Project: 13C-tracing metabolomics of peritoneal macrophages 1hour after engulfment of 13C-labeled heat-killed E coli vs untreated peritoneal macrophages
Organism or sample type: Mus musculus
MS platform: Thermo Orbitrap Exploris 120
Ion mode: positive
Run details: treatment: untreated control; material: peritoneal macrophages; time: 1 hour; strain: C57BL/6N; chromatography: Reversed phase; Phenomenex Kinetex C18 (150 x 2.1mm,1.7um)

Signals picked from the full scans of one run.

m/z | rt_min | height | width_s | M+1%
706.539 | 2.04 | 1.9e6 | 15 | -
213.146 | 2.04 | 1.7e6 | 2 | 11
163.112 | 2.06 | 1.0e7 | 2 | 12
666.435 | 2.06 | 2.0e6 | 2 | 35
732.554 | 2.06 | 7.8e6 | 19 | 46
760.586 | 2.06 | 7.2e6 | 25 | 49
734.571 | 2.06 | 2.6e6 | 19 | 42
466.329 | 2.06 | 2.2e6 | 3 | 24
813.685 | 2.06 | 1.5e6 | 19 | 53
353.230 | 2.07 | 6.2e6 | 2 | 20
331.248 | 2.07 | 5.2e6 | 2 | 19
295.227 | 2.07 | 2.1e6 | 2 | 20
313.237 | 2.07 | 1.5e6 | 2 | 16
746.606 | 2.09 | 1.6e6 | 23 | -
400.342 | 2.10 | 1.1e7 | 1 | 25
158.154 | 2.10 | 2.2e7 | 2 | 10
402.358 | 2.10 | 3.7e6 | 1 | 24
332.331 | 2.10 | 1.6e6 | 1 | 26
426.358 | 2.11 | 3.4e6 | 2 | 29
408.293 | 2.11 | 1.5e6 | 1 | 28
415.212 | 2.12 | 2.3e7 | 2 | 27
437.194 | 2.12 | 1.3e7 | 2 | 28
432.238 | 2.12 | 1.1e7 | 2 | 25
460.270 | 2.12 | 5.3e6 | 2 | 28
458.254 | 2.12 | 2.0e6 | 2 | 26
284.331 | 2.13 | 2.4e6 | 2 | 20
326.378 | 2.14 | 5.9e6 | 1 | 24
463.805 | 2.14 | 1.7e6 | 2 | 47
441.792 | 2.15 | 1.9e6 | 2 | 42
758.570 | 2.15 | 5.1e6 | 24 | 46
85.076 | 2.15 | 4.0e6 | 4 | -
786.601 | 2.15 | 3.9e6 | 18 | 49
413.287 | 2.15 | 2.4e6 | 2 | 22
704.523 | 2.15 | 1.9e6 | 12 | 41
419.779 | 2.15 | 1.7e6 | 2 | 43
179.107 | 2.16 | 1.1e7 | 2 | 13
782.569 | 2.16 | 3.1e6 | 18 | 47
808.585 | 2.16 | 2.2e6 | 18 | -
772.543 | 2.16 | 1.8e6 | 2 | 39
777.498 | 2.16 | 1.6e6 | 2 | 42
728.516 | 2.16 | 3.1e6 | 2 | 39
733.472 | 2.16 | 3.0e6 | 2 | 37
684.490 | 2.17 | 4.6e6 | 2 | 33
689.445 | 2.17 | 4.1e6 | 2 | 40
645.419 | 2.17 | 5.2e6 | 2 | 35
640.463 | 2.17 | 4.6e6 | 2 | 32
83.061 | 2.17 | 3.6e6 | 3 | -
601.393 | 2.18 | 5.4e6 | 2 | 32
596.437 | 2.18 | 5.1e6 | 2 | 31
110.020 | 2.18 | 3.4e6 | 3 | -
557.366 | 2.19 | 5.9e6 | 2 | 30
552.411 | 2.19 | 5.4e6 | 2 | 30
508.385 | 2.19 | 4.6e6 | 2 | 27
513.340 | 2.19 | 4.5e6 | 2 | 26
369.384 | 2.19 | 2.3e6 | 2 | 22
469.314 | 2.20 | 3.6e6 | 2 | 24
464.358 | 2.20 | 3.0e6 | 2 | 30
428.373 | 2.20 | 2.9e6 | 1 | 28
425.287 | 2.20 | 1.8e6 | 2 | 24
420.332 | 2.20 | 1.8e6 | 2 | 25
430.389 | 2.20 | 5.1e6 | 2 | 26
299.258 | 2.21 | 2.2e6 | 1 | 19
195.102 | 2.22 | 8.9e7 | 1 | 12
167.070 | 2.22 | 2.1e7 | 1 | 10
83.061 | 2.22 | 4.1e6 | 2 | -
85.076 | 2.22 | 4.1e6 | 1 | -
193.122 | 2.22 | 1.4e6 | 2 | 13
369.352 | 2.22 | 1.1e7 | 9 | 30
110.020 | 2.23 | 3.9e6 | 3 | -
83.061 | 2.24 | 3.2e6 | 1 | -
251.128 | 2.25 | 1.6e6 | 1 | 14
563.857 | 2.26 | 1.7e6 | 2 | 64
561.380 | 2.26 | 1.5e6 | 2 | 62
541.844 | 2.27 | 3.5e6 | 1 | 58
539.367 | 2.27 | 2.7e6 | 2 | 64
74.096 | 2.27 | 1.5e6 | 15 | -
495.340 | 2.28 | 1.2e7 | 1 | 53
519.831 | 2.28 | 6.8e6 | 2 | 56
517.353 | 2.28 | 6.6e6 | 1 | 60
522.309 | 2.28 | 2.3e6 | 2 | 58
497.818 | 2.28 | 1.3e7 | 2 | 53
500.296 | 2.28 | 4.7e6 | 2 | 63
475.805 | 2.29 | 1.9e7 | 2 | 55
473.327 | 2.29 | 1.1e7 | 2 | 52
478.282 | 2.29 | 8.5e6 | 1 | 52
110.071 | 2.29 | 2.2e6 | 3 | -
928.621 | 2.29 | 1.7e6 | 2 | 47
453.792 | 2.29 | 2.2e7 | 1 | 47
456.269 | 2.29 | 1.2e7 | 2 | 46
85.076 | 2.29 | 9.5e6 | 2 | 3
83.061 | 2.29 | 7.6e6 | 2 | 3
634.417 | 2.29 | 2.1e6 | 2 | 36
884.595 | 2.29 | 6.6e6 | 2 | 46
451.314 | 2.29 | 5.3e6 | 1 | 48
889.550 | 2.29 | 4.6e6 | 2 | 49
590.390 | 2.29 | 2.8e6 | 1 | 32
99.056 | 2.29 | 2.6e6 | 1 | -
124.087 | 2.29 | 2.3e6 | 1 | -
595.346 | 2.29 | 2.3e6 | 2 | 33
113.071 | 2.29 | 2.2e6 | 1 | -
639.372 | 2.29 | 1.5e6 | 2 | 34
840.568 | 2.30 | 1.8e7 | 2 | 47
845.524 | 2.30 | 1.4e7 | 2 | 45
434.256 | 2.30 | 9.1e6 | 2 | 49
431.779 | 2.30 | 5.6e6 | 1 | 44
551.319 | 2.30 | 2.9e6 | 2 | 32
546.364 | 2.30 | 2.9e6 | 2 | 31
502.338 | 2.30 | 2.5e6 | 1 | 28
796.542 | 2.30 | 3.0e7 | 1 | 44
801.498 | 2.30 | 2.5e7 | 1 | 45
463.267 | 2.30 | 4.6e6 | 2 | 24
702.214 | 2.30 | 4.3e6 | 3 | 60
507.293 | 2.30 | 4.3e6 | 1 | 27
419.241 | 2.30 | 2.1e6 | 1 | 22
235.169 | 2.30 | 1.8e6 | 1 | 15
88.505 | 2.30 | 1.5e6 | 1 | -
84.164 | 2.31 | 2.0e6 | 1 | -
752.516 | 2.31 | 4.8e7 | 2 | 44
757.471 | 2.31 | 3.8e7 | 2 | 43
110.020 | 2.31 | 4.1e6 | 5 | -
79.272 | 2.31 | 2.6e6 | 1 | -
130.159 | 2.31 | 2.6e6 | 12 | -
780.549 | 2.31 | 2.0e6 | 2 | 44
773.445 | 2.31 | 1.7e6 | 2 | 40
735.489 | 2.31 | 1.5e6 | 2 | 47
708.490 | 2.32 | 9.3e7 | 1 | 40
713.445 | 2.32 | 6.8e7 | 1 | 41
707.170 | 2.32 | 3.7e6 | 3 | 54
736.521 | 2.32 | 3.1e6 | 1 | 47
729.419 | 2.32 | 3.0e6 | 1 | 36
691.463 | 2.32 | 2.6e6 | 1 | 39
78.833 | 2.32 | 1.9e6 | 1 | -
704.212 | 2.32 | 1.9e6 | 3 | -
667.177 | 2.32 | 1.4e6 | 2 | 52
79.384 | 2.32 | 1.4e6 | 1 | -
664.464 | 2.32 | 1.2e8 | 2 | 38
669.419 | 2.32 | 8.7e7 | 2 | 38
74.380 | 2.32 | 4.7e6 | 1 | -
647.437 | 2.32 | 4.0e6 | 2 | 36
73.941 | 2.32 | 2.4e6 | 2 | -
74.492 | 2.32 | 1.8e6 | 1 | -
692.495 | 2.33 | 4.3e6 | 2 | 43
685.393 | 2.33 | 3.9e6 | 2 | 35
620.437 | 2.33 | 1.6e8 | 1 | 37
625.393 | 2.33 | 1.1e8 | 1 | 36
68.938 | 2.33 | 8.4e6 | 1 | -
648.469 | 2.33 | 6.9e6 | 1 | 39
69.488 | 2.33 | 6.1e6 | 1 | -
603.411 | 2.33 | 4.9e6 | 1 | 37
641.367 | 2.33 | 4.5e6 | 2 | 29
69.049 | 2.33 | 3.0e6 | 1 | -
69.600 | 2.33 | 2.2e6 | 1 | -
559.384 | 2.34 | 6.2e6 | 2 | 41
576.411 | 2.34 | 1.8e8 | 2 | 34
581.366 | 2.34 | 1.3e8 | 2 | 32
604.443 | 2.34 | 8.3e6 | 2 | 39
597.340 | 2.34 | 5.0e6 | 2 | 30
532.385 | 2.34 | 1.7e8 | 1 | 31
537.340 | 2.34 | 1.6e8 | 1 | 31
515.358 | 2.34 | 6.3e6 | 1 | 36
110.020 | 2.34 | 3.4e6 | 2 | -
560.416 | 2.35 | 1.2e7 | 1 | 36
471.332 | 2.35 | 6.6e6 | 1 | 24
553.314 | 2.35 | 4.9e6 | 1 | 19
509.288 | 2.35 | 3.1e6 | 1 | 27
202.078 | 2.35 | 2.3e6 | 53 | -
421.233 | 2.35 | 2.0e6 | 2 | 20
399.251 | 2.35 | 1.7e6 | 2 | 22
493.314 | 2.35 | 2.0e8 | 1 | 29
449.287 | 2.35 | 1.5e8 | 1 | 27
488.358 | 2.35 | 1.1e8 | 1 | 28
444.332 | 2.35 | 6.2e7 | 1 | 27
516.390 | 2.35 | 1.2e7 | 1 | 32
472.363 | 2.35 | 1.2e7 | 1 | 30
427.305 | 2.35 | 6.7e6 | 1 | 20
405.261 | 2.36 | 8.5e7 | 1 | 24
400.306 | 2.36 | 2.5e7 | 2 | 23
383.279 | 2.36 | 5.0e6 | 2 | 19
465.261 | 2.36 | 1.6e6 | 1 | 26
428.337 | 2.36 | 6.3e6 | 1 | 25
470.348 | 2.36 | 2.7e6 | 1 | -
426.321 | 2.36 | 2.6e6 | 1 | 31
361.235 | 2.37 | 2.0e7 | 1 | 20
356.280 | 2.37 | 7.3e6 | 2 | 23
130.159 | 2.37 | 2.6e6 | 25 | -
384.311 | 2.37 | 1.9e6 | 2 | 26
124.087 | 2.37 | 2.8e6 | 2 | -
111.092 | 2.37 | 1.5e6 | 1 | -
81.045 | 2.38 | 4.7e6 | 11 | 2
113.071 | 2.38 | 1.8e6 | 1 | -
401.287 | 2.38 | 2.3e6 | 2 | 19
357.261 | 2.39 | 2.3e6 | 2 | 19
313.235 | 2.39 | 2.1e6 | 1 | 17
87.092 | 2.42 | 1.5e6 | 1 | -
85.076 | 2.43 | 8.4e6 | 1 | -
83.061 | 2.43 | 5.6e6 | 1 | 2
110.071 | 2.43 | 1.5e6 | 1 | -
124.087 | 2.43 | 1.4e6 | 1 | -
425.215 | 2.45 | 2.3e6 | 2 | 20
74.096 | 2.47 | 2.1e6 | 49 | -
85.076 | 2.49 | 3.9e6 | 2 | 6
83.061 | 2.49 | 3.7e6 | 2 | 3
87.092 | 2.50 | 1.9e6 | 2 | -
124.087 | 2.50 | 1.7e6 | 2 | 6
99.056 | 2.50 | 1.5e6 | 2 | -
102.128 | 2.52 | 2.3e6 | 20 | -
81.045 | 2.56 | 2.8e6 | 2 | -
85.076 | 2.59 | 7.2e6 | 1 | 3
83.061 | 2.59 | 5.4e6 | 2 | -
311.126 | 2.59 | 4.6e6 | 5 | -
81.045 | 2.59 | 3.3e6 | 10 | -
110.071 | 2.59 | 1.5e6 | 2 | 5
429.319 | 2.59 | 3.5e6 | 2 | 24
424.363 | 2.60 | 1.5e6 | 2 | 23
110.020 | 2.61 | 2.1e6 | 8 | -
380.337 | 2.61 | 1.6e6 | 3 | 19
338.342 | 2.61 | 1.5e7 | 2 | 26
385.293 | 2.61 | 3.4e6 | 3 | 21
144.982 | 2.62 | 1.8e6 | 26 | -
341.266 | 2.62 | 1.7e6 | 3 | 19
85.076 | 2.63 | 4.4e6 | 1 | -
83.061 | 2.63 | 3.2e6 | 1 | -
102.128 | 2.65 | 2.4e6 | 6 | -
341.266 | 2.66 | 1.9e6 | 2 | 17
111.020 | 2.67 | 2.5e6 | 2 | -
110.020 | 2.68 | 2.3e6 | 2 | -
85.076 | 2.69 | 3.5e6 | 2 | -
144.982 | 2.71 | 1.7e6 | 2 | -
83.061 | 2.72 | 5.5e6 | 1 | -
87.092 | 2.72 | 2.0e6 | 2 | -
128.118 | 2.72 | 1.6e6 | 2 | -
126.103 | 2.72 | 1.5e6 | 2 | -
99.056 | 2.73 | 1.6e6 | 2 | -
124.087 | 2.73 | 1.6e6 | 2 | 6
85.076 | 2.74 | 4.8e6 | 2 | 5
144.982 | 2.74 | 1.6e6 | 4 | -
111.020 | 2.75 | 2.3e6 | 4 | -
508.304 | 2.75 | 2.0e6 | 2 | 25
394.353 | 2.75 | 1.4e6 | 4 | 21
399.308 | 2.75 | 3.0e6 | 3 | 21
355.282 | 2.76 | 3.2e6 | 4 | 19
111.020 | 2.79 | 2.6e6 | 7 | -
102.128 | 2.79 | 2.3e6 | 6 | -
85.076 | 2.81 | 4.6e6 | 1 | 4
83.061 | 2.82 | 4.6e6 | 2 | -
85.076 | 2.82 | 5.7e6 | 2 | 4
81.045 | 2.82 | 3.5e6 | 5 | -
85.076 | 2.84 | 2.0e6 | 1 | -
83.061 | 2.84 | 1.8e6 | 1 | -
343.286 | 2.84 | 2.0e6 | 31 | 44
81.045 | 2.87 | 3.0e6 | 1 | -
87.092 | 2.87 | 1.9e6 | 2 | -
128.118 | 2.87 | 1.7e6 | 1 | 5
724.528 | 2.88 | 2.5e6 | 17 | -
357.147 | 2.88 | 1.6e6 | 7 | 18
256.264 | 2.88 | 3.0e6 | 2 | 17
81.045 | 2.89 | 3.4e6 | 2 | -
81.045 | 2.90 | 3.2e6 | 1 | -
102.128 | 2.92 | 2.5e6 | 4 | -
81.045 | 2.93 | 3.4e6 | 1 | -
124.087 | 2.93 | 1.4e6 | 1 | -
81.045 | 2.95 | 2.5e6 | 2 | -
88.112 | 2.96 | 1.4e6 | 24 | -
102.128 | 2.97 | 2.6e6 | 3 | -
83.061 | 2.97 | 3.1e6 | 2 | -
85.076 | 2.99 | 7.4e6 | 1 | 3
81.045 | 2.99 | 4.5e6 | 4 | -
99.056 | 2.99 | 2.0e6 | 1 | -
124.087 | 2.99 | 2.0e6 | 1 | 6
87.092 | 2.99 | 1.8e6 | 1 | -
113.071 | 2.99 | 1.5e6 | 1 | 4
128.118 | 2.99 | 1.4e6 | 1 | 5
102.128 | 3.01 | 2.4e6 | 4 | -
85.076 | 3.02 | 4.0e6 | 2 | -
102.128 | 3.02 | 2.1e6 | 1 | -
111.020 | 3.03 | 2.0e6 | 19 | -
85.076 | 3.05 | 5.0e6 | 1 | -
87.092 | 3.05 | 1.6e6 | 1 | -
81.045 | 3.05 | 3.8e6 | 2 | -
685.436 | 3.08 | 1.7e6 | 3 | 46
782.568 | 3.08 | 4.4e6 | 1 | 48
566.176 | 3.08 | 2.6e6 | 2 | 43
754.536 | 3.08 | 2.3e6 | 1 | 43
808.584 | 3.08 | 2.2e6 | 1 | 53
571.132 | 3.08 | 2.0e6 | 2 | 45
780.552 | 3.08 | 2.0e6 | 1 | 44
768.589 | 3.08 | 1.9e6 | 2 | 49
756.552 | 3.08 | 1.7e6 | 1 | 47
725.557 | 3.08 | 1.7e6 | 1 | 42
810.600 | 3.08 | 1.6e6 | 2 | 47
549.150 | 3.08 | 1.4e6 | 2 | 42
371.163 | 3.09 | 1.4e6 | 4 | 20
83.061 | 3.10 | 3.6e6 | 2 | -
81.045 | 3.10 | 3.5e6 | 3 | -
124.087 | 3.11 | 1.4e6 | 3 | -
85.076 | 3.11 | 5.8e6 | 1 | 3
87.092 | 3.11 | 1.7e6 | 3 | 3
128.118 | 3.11 | 1.4e6 | 3 | 7
102.128 | 3.12 | 2.6e6 | 4 | -
85.076 | 3.12 | 5.3e6 | 2 | -
83.061 | 3.13 | 3.6e6 | 3 | 2
85.076 | 3.15 | 3.8e6 | 2 | -
81.045 | 3.17 | 3.3e6 | 6 | -
85.076 | 3.17 | 3.2e6 | 1 | -
74.096 | 3.19 | 2.1e6 | 3 | -
102.128 | 3.20 | 2.9e6 | 4 | -
102.128 | 3.22 | 2.6e6 | 4 | -
124.087 | 3.24 | 1.4e6 | 3 | -
102.128 | 3.28 | 2.5e6 | 2 | -
144.982 | 3.28 | 2.5e6 | 36 | -
83.061 | 3.29 | 2.4e6 | 1 | -
102.128 | 3.30 | 2.5e6 | 2 | -
74.096 | 3.31 | 2.0e6 | 1 | -
130.159 | 3.31 | 2.8e6 | 33 | -
87.092 | 3.32 | 2.0e6 | 2 | -
128.118 | 3.32 | 1.9e6 | 1 | -
126.103 | 3.32 | 1.4e6 | 2 | -
81.045 | 3.33 | 2.8e6 | 1 | -
74.097 | 3.34 | 2.2e6 | 3 | -
81.045 | 3.35 | 3.9e6 | 2 | -
85.076 | 3.40 | 7.0e6 | 2 | -
81.045 | 3.40 | 3.9e6 | 5 | -
87.092 | 3.40 | 1.8e6 | 1 | -
128.118 | 3.40 | 1.5e6 | 2 | -
124.087 | 3.40 | 1.5e6 | 2 | -
537.395 | 3.40 | 1.7e7 | 9 | 32
515.413 | 3.40 | 1.8e6 | 8 | 28
532.440 | 3.40 | 1.6e6 | 8 | 34
102.128 | 3.41 | 2.9e6 | 6 | -
144.982 | 3.41 | 2.4e6 | 5 | -
83.061 | 3.42 | 3.3e6 | 1 | -
130.159 | 3.42 | 2.8e6 | 6 | -
85.076 | 3.42 | 5.9e6 | 1 | -
87.092 | 3.42 | 1.8e6 | 2 | -
128.118 | 3.42 | 1.6e6 | 2 | -
88.112 | 3.42 | 1.5e6 | 5 | -
124.087 | 3.42 | 1.5e6 | 2 | -
85.076 | 3.47 | 7.5e6 | 2 | -
83.061 | 3.47 | 4.9e6 | 2 | -
87.092 | 3.47 | 2.4e6 | 1 | -
128.118 | 3.47 | 2.3e6 | 1 | 6
126.103 | 3.47 | 1.7e6 | 1 | 5
124.087 | 3.47 | 1.6e6 | 3 | 6
110.071 | 3.47 | 1.4e6 | 1 | -
99.056 | 3.47 | 1.4e6 | 3 | -
81.045 | 3.47 | 3.8e6 | 3 | -
102.128 | 3.47 | 2.8e6 | 2 | -
130.159 | 3.50 | 2.8e6 | 3 | -
74.097 | 3.50 | 2.3e6 | 2 | -
88.112 | 3.50 | 1.6e6 | 7 | -
111.020 | 3.50 | 1.4e6 | 2 | -
74.096 | 3.52 | 2.0e6 | 3 | -
111.020 | 3.52 | 1.4e6 | 4 | -
81.045 | 3.53 | 2.7e6 | 2 | -
83.061 | 3.54 | 2.8e6 | 2 | -
781.188 | 3.57 | 4.0e6 | 3 | 68
776.233 | 3.57 | 2.8e6 | 3 | 69
128.118 | 3.57 | 1.7e6 | 2 | -
85.076 | 3.57 | 6.9e6 | 2 | 3
83.061 | 3.57 | 4.2e6 | 2 | 2
81.045 | 3.57 | 4.1e6 | 4 | -
99.056 | 3.57 | 1.4e6 | 1 | 3
124.087 | 3.57 | 1.4e6 | 1 | -
111.020 | 3.59 | 1.4e6 | 3 | -
536.166 | 3.60 | 1.7e7 | 5 | 52
81.045 | 3.60 | 3.1e6 | 3 | -
83.061 | 3.61 | 2.5e6 | 1 | -
541.121 | 3.61 | 3.2e6 | 6 | 44
85.076 | 3.64 | 5.9e6 | 2 | -
102.128 | 3.64 | 3.8e6 | 5 | -
83.061 | 3.64 | 3.6e6 | 2 | -
226.951 | 3.64 | 1.6e6 | 5 | -
87.092 | 3.64 | 1.5e6 | 3 | 2
90.977 | 3.65 | 3.3e6 | 6 | -
226.951 | 3.67 | 3.4e6 | 2 | 4
102.128 | 3.68 | 4.8e6 | 3 | 6
130.159 | 3.68 | 4.3e6 | 11 | 8
144.982 | 3.68 | 3.7e6 | 15 | 4
74.096 | 3.68 | 2.5e6 | 8 | -
88.112 | 3.68 | 2.2e6 | 8 | -
171.186 | 3.68 | 2.1e6 | 3 | 11
90.977 | 3.70 | 3.8e6 | 4 | -
111.020 | 3.70 | 1.9e6 | 5 | -
110.020 | 3.70 | 1.5e6 | 5 | -
85.076 | 3.71 | 7.5e6 | 2 | -
81.045 | 3.71 | 3.5e6 | 4 | -
83.061 | 3.71 | 5.0e6 | 2 | -
145.170 | 3.71 | 3.8e6 | 1 | -
87.092 | 3.71 | 2.2e6 | 2 | -
128.118 | 3.71 | 2.0e6 | 2 | -
124.087 | 3.71 | 1.5e6 | 2 | 6
126.103 | 3.71 | 1.5e6 | 2 | -
112.018 | 3.72 | 3.5e6 | 1 | -
223.988 | 3.72 | 1.2e7 | 1 | 6
99.512 | 3.72 | 5.2e6 | 1 | -
139.988 | 3.73 | 6.9e6 | 1 | -
207.018 | 3.73 | 5.3e6 | 1 | -
200.972 | 3.73 | 1.9e6 | 2 | -
99.513 | 3.73 | 3.7e7 | 1 | -
73.532 | 3.73 | 3.4e6 | 2 | -
